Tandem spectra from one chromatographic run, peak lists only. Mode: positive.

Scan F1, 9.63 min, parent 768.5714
strong (>30%): 146.9791 184.0689 709.5020 710.5037 766.1579 766.4971 768.5762
medium (5-30%): 86.0948 194.9995 226.9457 341.2982 359.2498 361.2650 387.2825 563.5303 564.5306 585.5156 586.5147 587.4492 625.5087 626.5044 627.5192 707.4816 711.4510 711.5034 766.8220
weak (<5%): 563.4850 708.4920

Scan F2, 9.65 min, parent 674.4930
strong (>30%): 671.4694 672.4745 674.4901
medium (5-30%): 333.1950 335.2136 391.2366
weak (<5%): 184.0702 285.2605 334.2021 336.2131 339.2835 389.2260 390.2296 392.2401 592.4833 670.4594 671.6038 672.2596 672.6010

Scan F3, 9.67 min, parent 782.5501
strong (>30%): 146.9785 184.0694 723.4800 782.5524
medium (5-30%): 86.0945 185.0710 577.5080 578.5117 599.4885 600.4923 724.4839
weak (<5%): 124.9964 147.9823 164.9883 265.2478 441.2306 467.2439 579.5187 597.4777 601.5026 625.5048 641.5021 721.4603 725.4872 779.5275 780.5289 780.8314

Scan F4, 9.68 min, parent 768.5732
strong (>30%): 146.9790 184.0693 709.4980 710.5053 768.5759
medium (5-30%): 83.0850 86.0960 91.0519 185.0735 194.9977 226.9413 279.2607 361.2652 387.2833 563.5272 564.5320 585.5063 586.5200 627.5219 707.4868 711.4403 766.1548 766.4954 766.5573 766.8218
weak (<5%): 124.9963 625.5214 708.4988

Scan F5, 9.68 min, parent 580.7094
strong (>30%): 580.7123
medium (5-30%): 245.1165

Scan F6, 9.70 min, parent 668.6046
strong (>30%): 283.2569 311.2875 668.6052
medium (5-30%): 284.2604 312.2915 333.1961 389.2197
weak (<5%): 285.2646 297.2662 311.2057 313.2951 334.2041 335.2095 337.2666 339.2772 390.2177 391.2394 644.0912 644.7661 665.4425 666.4448

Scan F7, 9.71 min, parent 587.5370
strong (>30%): 587.5378
medium (5-30%): 585.4003
weak (<5%): 245.1102 301.1387 331.1807 390.8476 585.2258

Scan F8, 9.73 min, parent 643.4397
strong (>30%): 335.2136 643.4400
medium (5-30%): 255.2272 283.2568 313.2675 331.1762 333.1969 351.2482 387.2080 389.2199 391.2382 640.4666 641.4523
weak (<5%): 277.2088 284.2599 332.1937 335.2547 640.5835

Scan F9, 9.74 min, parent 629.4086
strong (>30%): 629.4102
medium (5-30%): 626.4266 627.4328 627.8948

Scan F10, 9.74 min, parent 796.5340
strong (>30%): 184.0686 613.4650 737.4552
medium (5-30%): 86.0948 146.9777 185.0714 614.4719 615.4751 617.4431 738.4656 739.4762 749.4918 782.5516 796.5319
weak (<5%): 147.9808 385.2669 611.4553 723.4703 735.4384 735.5122 736.4449 740.4771 741.4393 750.4929 783.5652 793.5036 794.5037 794.5803

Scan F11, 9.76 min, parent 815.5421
strong (>30%): 184.0693 815.5459
medium (5-30%): 185.0714 207.9921
weak (<5%): 86.0959 95.0838 124.9966 146.9782 613.4636 628.5225 629.5404 635.4455 637.4742 737.4575 749.4879 753.4816 753.5175 759.4343 759.5223 761.4566 796.5190 808.5688 811.5543 812.5049 812.5510 812.5925 813.5212 813.5809

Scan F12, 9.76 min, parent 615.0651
strong (>30%): 613.4294 615.0677
medium (5-30%): 275.1566 557.2773 611.4145 611.9144 613.3187
weak (<5%): 612.4103

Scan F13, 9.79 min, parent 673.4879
strong (>30%): 673.4875
medium (5-30%): 335.2108 391.2372 670.4591 671.4697
weak (<5%): 184.0719 283.2562 284.2608 285.2595 311.2881 312.2923 313.2953 333.1964 334.2004 336.2181 339.2796 340.2827 389.2244 390.2247 392.2429 418.2593 669.4590 669.6198 670.3609 670.6133 671.3262 671.6113

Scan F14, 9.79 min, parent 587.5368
strong (>30%): 587.5380
medium (5-30%): 275.1558
weak (<5%): 247.1276 277.1336 313.2670 331.1828 332.1837 585.3933 585.4673

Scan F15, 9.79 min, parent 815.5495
strong (>30%): 184.0689 815.5455
medium (5-30%): 146.9790
weak (<5%): 86.0946 124.9982 185.0719 186.0723 207.9924 389.2461 447.2692 625.4991 629.5307 637.4614 737.4503 749.4846 752.5081 759.4493 760.4363 761.4595 782.5448 796.5139 808.5698 809.5642 811.5820 812.5071 812.5718 813.5248 813.5736

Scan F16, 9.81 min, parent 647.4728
strong (>30%): 647.4725
medium (5-30%): 335.2120 391.2371
weak (<5%): 313.2668 315.1888 336.2140 392.2401 507.3541 533.3694 644.0823 644.4258 644.7501 645.4562

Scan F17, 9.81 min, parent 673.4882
strong (>30%): 673.4877
medium (5-30%): 335.2121 670.4575 671.4708
weak (<5%): 283.2572 284.2610 285.2639 311.2864 312.2907 313.2949 333.1949 334.1990 336.2165 339.2799 340.2854 389.2184 391.2353 392.2409 533.3661 670.6151 671.6096

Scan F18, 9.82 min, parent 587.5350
strong (>30%): 587.5364
medium (5-30%): 275.1545
weak (<5%): 585.3813 585.4719

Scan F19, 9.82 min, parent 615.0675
strong (>30%): 613.4315 615.0665
medium (5-30%): 275.1535
weak (<5%): 331.1809 612.4191 613.2963

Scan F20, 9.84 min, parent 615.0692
strong (>30%): 613.4318 615.0655
medium (5-30%): 275.1553
weak (<5%): 276.1569 339.2777 362.8329 612.4073 613.3245

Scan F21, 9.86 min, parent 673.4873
strong (>30%): 673.4875
medium (5-30%): 335.2115 391.2371
weak (<5%): 283.2550 284.2590 311.2870 312.2916 336.2163 339.2808 392.2404 533.3681 559.3832 573.3955 670.4597 670.6075 671.4709

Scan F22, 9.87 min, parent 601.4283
strong (>30%): 601.4294
medium (5-30%): 317.2021 373.2263
weak (<5%): 158.9606 226.9480 285.2347 318.2018 374.2301 557.4786 599.4131

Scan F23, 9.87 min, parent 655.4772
strong (>30%): 655.4769
medium (5-30%): 283.2567 319.2157 653.4562
weak (<5%): 269.2439 284.2550 297.2684 311.2870 317.2029 335.2478 337.2668 375.2434 629.4020 629.7460 652.4468 653.4150 653.6777 653.7603 653.9233

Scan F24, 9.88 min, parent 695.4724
strong (>30%): 692.7806 693.1162 693.4492 695.4719
medium (5-30%): 282.2746 311.2867 313.2657 361.2691 383.2101 439.2400 693.7840
weak (<5%): 309.2684 361.2268 384.2064 692.5096 693.0402

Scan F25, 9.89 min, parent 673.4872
strong (>30%): 673.4873
medium (5-30%): 335.2118 391.2371 671.4698
weak (<5%): 283.2574 311.2867 312.2909 333.1956 336.2151 339.2811 340.2872 359.2126 392.2390 533.3704 559.3854 573.4018 670.4586 670.6094

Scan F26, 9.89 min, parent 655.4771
strong (>30%): 655.4770
medium (5-30%): 319.2174
weak (<5%): 269.2436 283.2580 284.2560 297.2709 301.2092 311.2897 320.2216 335.2487 337.2674 338.2674 375.2424 376.2503 403.2431 637.4762 652.4554 653.4604 653.6478 653.7427

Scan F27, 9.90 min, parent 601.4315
strong (>30%): 601.4308
medium (5-30%): 317.2012 373.2269
weak (<5%): 158.9598 226.9479 285.2358 318.2047 374.2272 599.3293 599.4164 599.7225

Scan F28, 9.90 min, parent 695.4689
strong (>30%): 264.2623 692.7812 693.1161 693.4517 695.4711
medium (5-30%): 252.2594 282.2738 309.2715 311.2848 313.2681 361.2665 383.2090 384.2076 439.2344 520.5001 692.5091 693.7762
weak (<5%): 184.0702 283.2641 502.4841 629.4581 693.3881

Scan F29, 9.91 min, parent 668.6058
strong (>30%): 283.2567 311.2882 668.6045
medium (5-30%): 284.2598 312.2910 333.1955 335.2108 339.2820 389.2179 391.2383
weak (<5%): 119.0823 226.9477 247.2339 285.2631 311.2140 313.2924 315.1861 331.1788 334.1970 337.2650 359.2121 390.2291 493.3811 533.3626 533.4076 649.0938 651.4446 665.4398

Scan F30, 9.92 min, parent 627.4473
strong (>30%): 627.4465
medium (5-30%): 317.1999 373.2267 624.0217
weak (<5%): 291.1877 293.2039 294.2030 311.2524 313.2754 318.2011 347.2231 374.2226 375.1937 624.3978 624.7326 625.0145 625.4112

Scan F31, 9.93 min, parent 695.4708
strong (>30%): 264.2623 692.7811 693.1143 693.4485 695.4646
medium (5-30%): 109.0989 184.0675 226.9470 252.2622 282.2717 283.2548 309.2761 311.2862 361.2257 361.2643 362.2666 383.2122 385.2227 439.2350 502.4857 520.4914 627.4431 679.4742 682.5544 692.4413 692.5175 693.7857

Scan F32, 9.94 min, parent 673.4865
strong (>30%): 671.4716 673.4872
medium (5-30%): 333.1965 335.2118 389.2212 391.2355
weak (<5%): 283.2581 284.2602 311.2882 312.2914 334.2007 336.2153 339.2815 390.2267 392.2420 533.3704 670.6080

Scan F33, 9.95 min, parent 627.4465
strong (>30%): 627.4454
medium (5-30%): 317.2043 373.2258
weak (<5%): 226.9445 291.1853 311.2500 318.2019 374.2266 624.0172 624.4089 625.0272 625.4156

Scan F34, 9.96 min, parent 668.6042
strong (>30%): 283.2573 311.2885 668.6063
medium (5-30%): 284.2595 293.2054 312.2908 333.1959 339.2828 389.2209
weak (<5%): 99.0792 149.1295 283.1542 285.2622 294.2084 313.2691 313.2925 334.2014 335.2099 340.2839 359.2126 367.2403 390.2258 391.2383 415.2364 648.7523 649.0942 666.0900 666.4194

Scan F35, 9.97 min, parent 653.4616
strong (>30%): 653.4621
medium (5-30%): 317.2024 373.2293
weak (<5%): 226.9468 243.9354 255.2265 269.2436 283.2558 284.2617 297.2721 311.2893 315.1832 317.1599 318.2055 319.2119 337.2649 338.2686 374.2289 634.4155 649.7573 650.0906 650.4468 650.7471 651.4099 651.4404

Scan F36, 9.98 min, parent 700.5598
strong (>30%): 264.2628 697.4844
medium (5-30%): 184.0689 226.9458 252.2629 265.2649 282.2719 520.4999 521.4997 682.5482 683.5517 697.7877 698.4890
weak (<5%): 146.9781 266.2707 283.2745 385.2242 386.2310 391.2332 441.2553 495.4254 502.4891 503.4879 504.5016 641.4023 697.3990 698.1237 698.7916

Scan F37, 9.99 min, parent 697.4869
strong (>30%): 264.2628 697.4871
medium (5-30%): 184.0677 252.2624 265.2643 282.2728 361.2667 385.2260 502.4877 520.4978 521.5002 682.5480 695.4694
weak (<5%): 146.9790 226.9459 256.2579 264.1875 359.2080 362.2697 386.2326 441.2533 490.4949 495.4307 504.5022 641.4081 642.4141 683.5501 694.7552

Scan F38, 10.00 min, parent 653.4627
strong (>30%): 653.4625
medium (5-30%): 317.2020 373.2270
weak (<5%): 179.1374 283.2575 297.2701 311.2883 318.2048 319.2100 337.2672 374.2313 650.0931 650.4306

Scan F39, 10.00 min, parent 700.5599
strong (>30%): 184.0688 264.2631 697.4852 698.4873
medium (5-30%): 146.9781 226.9477 252.2639 265.2679 282.2740 359.2115 385.2288 502.4902 520.4954 521.4896 641.3985 682.5590 697.7878 698.1259 698.5555
weak (<5%): 256.2601 283.2771 415.2386 441.2494 495.4317 496.4343 503.4898 517.4162 642.4039

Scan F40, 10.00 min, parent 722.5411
strong (>30%): 184.0692 722.5396
medium (5-30%): 653.4619 654.4638
weak (<5%): 146.9784 385.2153 540.4682 541.4619 655.4760 664.4504 665.4581 697.4615 697.7856 698.4606 719.4394 719.4999 720.4764

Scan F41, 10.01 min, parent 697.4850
strong (>30%): 264.2628 697.4848
medium (5-30%): 146.9797 184.0693 226.9442 252.2623 265.2671 282.2743 359.2104 361.2667 385.2251 417.2404 441.2542 517.4128 520.4943 682.5449 695.4657
weak (<5%): 238.2433 264.2119 362.2719 495.4197 521.4996 694.4621

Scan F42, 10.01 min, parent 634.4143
strong (>30%): 634.4138
medium (5-30%): 90.9755 158.9618 226.9453 277.2088 631.4042 631.4733 631.9004 632.4852
weak (<5%): 99.0782 117.0877 135.1131 179.1403 278.2135 293.2104 294.9338 337.2660 351.2472 613.4878 631.6429

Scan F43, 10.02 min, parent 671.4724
strong (>30%): 283.2573 311.2876 671.4726
medium (5-30%): 284.2617 312.2906 333.1966 389.2207 668.6061 669.6082
weak (<5%): 282.2731 285.2607 312.2388 313.2889 334.2009 335.2117 339.2813 359.2147 361.2214 390.2233 391.2365 648.7590 649.0897 649.4299 668.3733 668.4396 669.4185 669.4606 669.5354

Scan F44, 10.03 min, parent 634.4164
strong (>30%): 634.4143
medium (5-30%): 158.9596 226.9488 337.2676 631.4766 632.4882
weak (<5%): 149.1298 179.1397 277.2079 321.2325 351.2454 613.4730 614.4658 631.4056 631.6539 631.8986 632.3781

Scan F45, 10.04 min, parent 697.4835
strong (>30%): 146.9799 184.0681 226.9460 264.2649 311.2907 359.2144 361.2654 417.2314 495.4305 517.4122 641.4003 695.4709
medium (5-30%): 90.9761 333.1998 441.2514 694.4564

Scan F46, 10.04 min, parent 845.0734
strong (>30%): 845.0670
medium (5-30%): 184.0680 665.5012 789.4902
weak (<5%): 86.0955 146.9758 185.0722 593.4504 663.4763 666.5089 737.4886 787.4729 790.4988 819.5259 820.1960 841.5282 842.5663

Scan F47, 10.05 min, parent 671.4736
strong (>30%): 283.2570 311.2875 668.6044 671.4728
medium (5-30%): 284.2598 312.2910 333.1958 389.2219 669.4533 669.6072
weak (<5%): 282.2728 283.1869 285.2655 297.2630 313.2961 334.2027 335.2053 339.2852 359.2121 361.2226 415.2314 648.7576 649.0850 667.9269 668.0965 668.1631 668.4233 669.9650

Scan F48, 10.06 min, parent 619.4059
strong (>30%): 539.9949 619.4042
medium (5-30%): 331.9461 393.9595 415.9614 455.9754 475.9845 477.9795 540.9999 558.0046 617.4648
weak (<5%): 287.9378 310.9283 351.9447 373.9580 413.9640 457.9724 559.0003 581.3701 617.3671

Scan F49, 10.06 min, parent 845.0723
strong (>30%): 845.0687
medium (5-30%): 184.0690 789.4874
weak (<5%): 146.9781 663.4849 665.5073 666.5060 669.4711 776.4891 787.4843 790.5004 842.5455 843.5540

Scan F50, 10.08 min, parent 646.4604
strong (>30%): 333.1973 389.2214 646.4609
medium (5-30%): 277.2127 334.2007 643.4135 643.4826 643.7474 644.0852
weak (<5%): 264.2608 313.2676 335.2119 337.2685 390.2209 391.2369 507.3579 508.3550 545.3707 546.3732 613.4713 627.4411 644.4239

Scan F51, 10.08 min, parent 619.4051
strong (>30%): 539.9946 619.4029
medium (5-30%): 393.9617 413.9661 455.9761 475.9841 477.9783 558.0046 617.4393
weak (<5%): 204.9667 289.9384 329.9562 331.9463 351.9568 373.9521 415.9644 416.9549 457.9689 540.9993 616.4327

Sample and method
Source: Mus musculus
Mass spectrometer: impact
Study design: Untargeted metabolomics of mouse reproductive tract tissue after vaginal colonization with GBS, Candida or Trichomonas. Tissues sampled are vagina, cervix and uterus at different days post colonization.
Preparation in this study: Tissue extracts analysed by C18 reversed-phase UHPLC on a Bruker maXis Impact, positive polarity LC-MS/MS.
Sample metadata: material: uterus; treatment: GBS colonization; method: C18 RP-UHPLC positive maXis Impact
